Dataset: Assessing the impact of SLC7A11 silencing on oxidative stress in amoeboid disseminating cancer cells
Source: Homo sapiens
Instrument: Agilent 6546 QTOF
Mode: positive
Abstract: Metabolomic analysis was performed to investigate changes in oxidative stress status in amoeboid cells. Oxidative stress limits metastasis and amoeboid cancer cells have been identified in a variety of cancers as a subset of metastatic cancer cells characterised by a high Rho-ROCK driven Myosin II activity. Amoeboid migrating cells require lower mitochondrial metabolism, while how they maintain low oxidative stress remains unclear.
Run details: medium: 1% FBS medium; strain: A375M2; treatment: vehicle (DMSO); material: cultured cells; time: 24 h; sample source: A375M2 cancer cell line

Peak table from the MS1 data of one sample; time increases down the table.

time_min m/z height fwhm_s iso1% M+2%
7.36 410.273 1.1e4 8 - -
7.36 159.064 7.5e3 6 - -
7.36 158.043 7.3e3 6 - -
7.37 165.030 2.3e4 8 - -
7.37 109.004 1.3e4 8 - -
7.37 182.056 1.1e4 8 - -
7.39 279.070 1.0e4 16 - -
7.39 455.025 9.9e3 16 - -
7.39 684.955 9.4e3 17 - -
7.39 551.162 9.0e3 16 - -
7.39 442.239 7.6e3 10 - -
7.39 265.115 7.4e3 9 - -
7.39 195.277 7.0e3 5 - -
7.39 324.114 6.9e3 9 - -
7.39 214.125 6.5e3 15 - -
7.39 202.015 6.3e3 9 - -
7.39 557.177 6.2e3 5 - -
7.39 460.981 5.5e3 17 - -
7.41 131.052 1.5e4 17 - -
7.41 249.052 1.2e4 8 - -
7.41 442.237 1.1e4 8 - -
7.41 473.028 7.8e3 8 - -
7.41 957.050 6.8e3 7 - -
7.41 973.022 6.5e3 8 35 -
7.42 759.113 3.0e4 6 28 13
7.42 567.177 2.5e4 6 32 19
7.42 662.978 2.5e4 9 20 -
7.42 376.145 2.4e4 7 22 -
7.42 471.038 2.0e4 8 36 -
7.42 508.996 2.0e4 27 - -
7.42 781.091 1.4e4 6 34 -
7.42 136.038 1.3e4 7 - -
7.42 293.042 1.1e4 43 - -
7.42 296.121 1.1e4 7 - -
7.42 589.167 1.1e4 6 - -
7.42 291.099 1.1e4 12 - -
7.42 797.061 9.3e3 6 - -
7.42 115.085 7.5e3 8 - -
7.42 1069.157 7.3e3 5 36 -
7.42 401.200 7.0e3 15 - -
